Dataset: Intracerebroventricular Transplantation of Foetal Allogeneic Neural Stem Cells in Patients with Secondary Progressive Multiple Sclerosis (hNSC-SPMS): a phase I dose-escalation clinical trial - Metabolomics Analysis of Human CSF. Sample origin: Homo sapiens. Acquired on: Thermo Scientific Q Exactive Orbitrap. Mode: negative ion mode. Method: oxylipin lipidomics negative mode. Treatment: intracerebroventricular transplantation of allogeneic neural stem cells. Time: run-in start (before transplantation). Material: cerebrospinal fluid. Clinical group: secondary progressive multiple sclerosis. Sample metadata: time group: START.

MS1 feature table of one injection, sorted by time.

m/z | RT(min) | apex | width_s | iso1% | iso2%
112.0391 | 5.36 | 2.7e4 | 10 | - | -
153.1023 | 5.36 | 2.6e4 | 16 | - | -
242.9430 | 5.36 | 2.3e4 | 4 | - | -
179.0705 | 5.36 | 2.2e4 | 7 | - | -
431.0326 | 5.36 | 2.2e5 | 4 | 36 | 23
317.1062 | 5.36 | 5.5e4 | 4 | - | -
123.0551 | 5.36 | 5.3e4 | 17 | - | -
162.8925 | 5.36 | 5.3e4 | 15 | - | -
557.0590 | 5.36 | 5.2e4 | 3 | 45 | 46
255.1961 | 5.36 | 3.1e4 | 4 | - | -
173.1175 | 5.36 | 2.8e4 | 16 | - | -
171.0191 | 5.36 | 2.1e4 | 7 | - | -
149.0710 | 5.37 | 3.3e4 | 17 | - | -
166.0864 | 5.37 | 3.2e4 | 17 | - | -
269.1511 | 5.37 | 2.8e4 | 3 | - | -
167.0817 | 5.37 | 2.4e4 | 17 | - | -
407.1875 | 5.37 | 2.3e4 | 15 | - | -
134.0460 | 5.37 | 2.1e4 | 15 | - | -
379.1562 | 5.37 | 2.9e4 | 3 | - | -
661.0256 | 5.37 | 2.7e4 | 5 | - | -
134.0348 | 5.37 | 2.4e4 | 16 | - | -
601.1123 | 5.38 | 2.9e4 | 5 | - | -
391.0195 | 5.38 | 1.1e5 | 3 | - | -
178.0978 | 5.38 | 3.3e4 | 18 | - | -
133.0396 | 5.38 | 2.4e4 | 4 | - | -
589.0868 | 5.39 | 1.3e5 | 3 | 53 | 63
531.0465 | 5.39 | 1.1e5 | 3 | 44 | 24
467.0524 | 5.39 | 4.6e4 | 3 | - | -
643.1413 | 5.39 | 4.2e4 | 3 | 59 | 35
535.0981 | 5.39 | 3.8e4 | 3 | 49 | 42
437.0250 | 5.39 | 3.5e4 | 3 | 39 | -
453.1625 | 5.39 | 3.3e4 | 3 | - | -
525.0788 | 5.39 | 2.9e4 | 3 | - | -
318.9800 | 5.39 | 2.9e4 | 3 | - | -
616.1044 | 5.39 | 2.7e4 | 3 | 38 | -
509.0644 | 5.40 | 2.2e5 | 3 | 38 | 21
667.0483 | 5.40 | 2.0e5 | 3 | 51 | 37
418.9586 | 5.40 | 1.1e5 | 3 | 32 | 25
553.1095 | 5.40 | 8.9e4 | 3 | 41 | 31
713.0532 | 5.40 | 8.7e4 | 2 | 49 | 38
759.0439 | 5.40 | 8.2e4 | 2 | 64 | 43
689.0925 | 5.40 | 7.6e4 | 3 | 46 | 43
393.0169 | 5.40 | 2.3e4 | 3 | - | -
181.0975 | 5.40 | 2.3e4 | 15 | - | -
705.0222 | 5.40 | 2.1e4 | 2 | - | -
662.0564 | 5.40 | 3.7e4 | 2 | 50 | -
735.0356 | 5.40 | 3.6e4 | 2 | 64 | -
392.0196 | 5.40 | 3.3e4 | 3 | - | -
491.0899 | 5.40 | 3.1e4 | 5 | 45 | -
576.9967 | 5.40 | 2.8e4 | 2 | - | -
689.0304 | 5.40 | 2.5e4 | 2 | - | -
527.0204 | 5.40 | 2.4e4 | 2 | - | -
439.2832 | 5.42 | 3.7e4 | 3 | - | -
216.1236 | 5.43 | 2.4e4 | 17 | - | -
569.0673 | 5.43 | 2.3e4 | 5 | 46 | -
649.0891 | 5.43 | 1.2e5 | 3 | 53 | 69
433.0112 | 5.44 | 1.6e5 | 4 | 30 | 21
271.2281 | 5.44 | 1.1e5 | 3 | 22 | -
451.0229 | 5.44 | 1.1e5 | 3 | 33 | 27
493.0697 | 5.44 | 9.4e4 | 5 | 36 | 27
505.0512 | 5.44 | 4.8e4 | 5 | 46 | -
773.0954 | 5.44 | 3.0e4 | 2 | - | -
489.2778 | 5.44 | 2.8e4 | 4 | - | -
774.0961 | 5.44 | 2.7e4 | 3 | 61 | -
573.0901 | 5.44 | 2.5e4 | 5 | - | -
447.0643 | 5.45 | 3.0e5 | 5 | 39 | -
595.1017 | 5.45 | 1.9e5 | 4 | 53 | 36
591.0498 | 5.45 | 4.6e4 | 3 | 40 | 26
659.4018 | 5.45 | 3.7e4 | 4 | - | -
222.6834 | 5.45 | 2.6e4 | 7 | - | -
238.6776 | 5.45 | 2.3e4 | 4 | - | -
537.1139 | 5.45 | 2.2e4 | 4 | - | -
369.3009 | 5.45 | 2.1e4 | 2 | - | -
541.1423 | 5.46 | 2.2e4 | 8 | - | -
295.1893 | 5.47 | 3.8e4 | 3 | - | -
654.4595 | 5.47 | 2.0e4 | 5 | - | -
227.2013 | 5.47 | 8.1e4 | 5 | 17 | -
755.1333 | 5.47 | 4.4e4 | 3 | 41 | -
185.0995 | 5.47 | 2.4e4 | 8 | - | -
654.0886 | 5.47 | 2.0e4 | 3 | - | -
490.9969 | 5.48 | 2.0e5 | 3 | 38 | 30
739.0879 | 5.48 | 1.6e5 | 2 | 58 | 43
717.1054 | 5.48 | 1.1e5 | 2 | 69 | 49
649.0362 | 5.48 | 9.6e4 | 2 | 60 | 38
734.0959 | 5.48 | 8.6e4 | 2 | 63 | 58
613.0760 | 5.48 | 8.0e4 | 5 | - | -
761.1327 | 5.48 | 5.3e4 | 2 | 72 | -
307.0472 | 5.48 | 5.0e4 | 3 | - | -
641.1071 | 5.48 | 4.3e4 | 2 | 65 | 49
653.0879 | 5.48 | 2.9e4 | 3 | - | -
785.0922 | 5.48 | 2.8e4 | 2 | - | -
721.1291 | 5.48 | 2.1e5 | 3 | 62 | 88
224.0321 | 5.48 | 1.1e5 | 10 | - | -
159.0085 | 5.48 | 6.0e4 | 2 | - | -
432.0326 | 5.48 | 5.5e4 | 8 | - | -
233.0280 | 5.48 | 5.3e4 | 2 | - | -
137.0264 | 5.48 | 5.3e4 | 10 | - | -
239.4454 | 5.48 | 5.3e4 | 4 | - | -
165.2613 | 5.48 | 3.0e4 | 2 | - | -
748.1477 | 5.48 | 2.9e4 | 3 | 58 | -
108.0441 | 5.48 | 2.7e4 | 16 | - | -
164.8180 | 5.48 | 2.0e4 | 7 | - | -
163.0868 | 5.48 | 2.0e4 | 12 | - | -
433.3325 | 5.49 | 2.9e4 | 2 | - | -
685.4179 | 5.50 | 3.1e4 | 3 | 37 | -
374.0632 | 5.50 | 5.5e4 | 7 | - | -
568.3623 | 5.50 | 4.5e4 | 3 | - | -
597.0803 | 5.50 | 4.1e4 | 3 | 39 | -
691.4280 | 5.51 | 4.9e4 | 5 | 34 | -
316.9481 | 5.51 | 4.2e4 | 13 | - | -
327.2332 | 5.52 | 9.7e4 | 2 | 22 | -
659.0272 | 5.52 | 8.5e4 | 3 | 50 | 46
323.2206 | 5.52 | 6.1e4 | 4 | 18 | -
731.0670 | 5.52 | 5.6e4 | 5 | 72 | 62
585.5104 | 5.52 | 3.9e4 | 2 | 48 | -
613.5417 | 5.52 | 3.2e4 | 2 | - | -
429.1951 | 5.52 | 2.0e4 | 2 | - | -
115.9194 | 5.52 | 2.1e5 | 10 | - | -
643.0862 | 5.52 | 3.9e4 | 3 | 50 | 39
474.1923 | 5.52 | 3.5e4 | 3 | 30 | -
299.2591 | 5.52 | 3.1e4 | 4 | - | -
352.2860 | 5.53 | 2.3e4 | 2 | - | -
165.0658 | 5.53 | 2.0e4 | 14 | - | -
297.2438 | 5.54 | 6.6e4 | 5 | 23 | -
655.0687 | 5.54 | 3.7e4 | 3 | 47 | -
717.4440 | 5.54 | 3.3e4 | 5 | 50 | -
613.0763 | 5.54 | 1.6e5 | 2 | 55 | 38
497.0930 | 5.54 | 1.3e5 | 14 | - | -
302.0228 | 5.55 | 3.3e4 | 7 | - | -
240.0637 | 5.56 | 9.1e4 | 4 | - | -
723.1279 | 5.56 | 7.4e4 | 3 | 63 | 41
463.0959 | 5.56 | 2.1e4 | 1 | - | -
490.9968 | 5.57 | 2.1e5 | 3 | 50 | 33
739.0878 | 5.57 | 1.6e5 | 2 | 59 | 42
557.0597 | 5.57 | 1.5e5 | 3 | 43 | 67
785.0931 | 5.57 | 8.1e4 | 2 | 66 | 45
722.1302 | 5.57 | 6.7e4 | 3 | - | -
649.0358 | 5.57 | 5.7e4 | 2 | 60 | 35
457.3175 | 5.57 | 4.7e4 | 4 | 34 | -
755.1331 | 5.57 | 4.4e4 | 2 | 53 | 43
775.1474 | 5.57 | 4.2e4 | 3 | 56 | -
740.1217 | 5.57 | 3.3e4 | 2 | 55 | -
448.0827 | 5.57 | 2.3e4 | 2 | - | -
761.1327 | 5.57 | 2.5e5 | 3 | 62 | 52
734.0963 | 5.57 | 1.3e5 | 3 | 58 | 43
611.1150 | 5.57 | 5.8e4 | 4 | 51 | 36
775.1842 | 5.57 | 3.8e4 | 3 | 69 | 52
641.1076 | 5.57 | 3.3e4 | 3 | 47 | 36
163.0606 | 5.57 | 3.2e4 | 3 | - | -
525.0792 | 5.57 | 2.7e4 | 2 | - | -
388.0974 | 5.57 | 2.1e4 | 3 | - | -
658.0486 | 5.58 | 5.6e4 | 3 | 55 | -
759.1147 | 5.58 | 4.5e4 | 3 | 65 | -
653.0884 | 5.58 | 3.1e4 | 3 | - | -
627.0558 | 5.58 | 2.7e4 | 3 | - | -
161.8931 | 5.58 | 2.1e4 | 13 | - | -
657.0470 | 5.59 | 7.5e4 | 3 | - | -
511.2339 | 5.59 | 7.2e4 | 18 | - | -
474.1921 | 5.59 | 4.3e4 | 2 | - | -
729.0864 | 5.59 | 3.2e4 | 2 | 60 | -
185.0813 | 5.59 | 2.1e4 | 9 | - | -
570.0864 | 5.59 | 2.9e5 | 4 | 37 | -
537.1142 | 5.59 | 2.8e5 | 3 | 47 | 33
375.0246 | 5.59 | 2.6e5 | 3 | 23 | 15
573.0904 | 5.59 | 1.1e5 | 3 | - | -
509.0098 | 5.59 | 1.1e5 | 2 | - | -
451.0580 | 5.59 | 9.4e4 | 1 | - | -
421.0301 | 5.59 | 8.0e4 | 2 | - | -
407.2651 | 5.59 | 7.1e4 | 2 | - | -
463.2341 | 5.59 | 6.9e4 | 9 | 24 | -
667.5332 | 5.59 | 6.7e4 | 3 | 43 | -
429.1952 | 5.59 | 6.6e4 | 2 | 35 | -
519.1035 | 5.59 | 5.9e4 | 1 | 51 | -
627.1470 | 5.59 | 5.9e4 | 1 | 55 | -
575.0882 | 5.59 | 5.8e4 | 2 | - | -
515.0515 | 5.59 | 5.8e4 | 2 | - | -
583.1190 | 5.59 | 5.3e4 | 2 | - | -
213.1491 | 5.59 | 5.1e4 | 17 | - | -
145.0495 | 5.59 | 4.6e4 | 9 | - | -
185.1176 | 5.59 | 4.5e4 | 17 | - | -
157.0860 | 5.59 | 4.5e4 | 18 | - | -
345.0321 | 5.59 | 4.1e4 | 2 | - | -
281.2488 | 5.59 | 3.8e4 | 2 | - | -
585.5103 | 5.59 | 3.6e4 | 3 | - | -
199.1333 | 5.59 | 3.4e4 | 17 | - | -
227.1651 | 5.59 | 3.1e4 | 16 | - | -
506.1508 | 5.59 | 3.0e4 | 1 | - | -
257.1757 | 5.59 | 2.8e4 | 7 | - | -
472.1606 | 5.59 | 2.8e4 | 2 | - | -
538.1852 | 5.59 | 2.6e4 | 1 | - | -
600.1099 | 5.59 | 2.4e4 | 1 | - | -
298.1564 | 5.59 | 2.2e4 | 15 | - | -
302.9850 | 5.60 | 6.3e4 | 2 | - | -
116.9196 | 5.60 | 3.0e4 | 3 | - | -
727.0851 | 5.61 | 6.0e4 | 1 | - | -
504.1516 | 5.61 | 3.9e4 | 2 | - | -
283.2643 | 5.62 | 2.5e5 | 4 | - | -
393.0703 | 5.62 | 1.8e5 | 3 | - | -
378.2760 | 5.62 | 1.3e5 | 3 | - | -
191.0190 | 5.62 | 1.3e5 | 5 | - | -
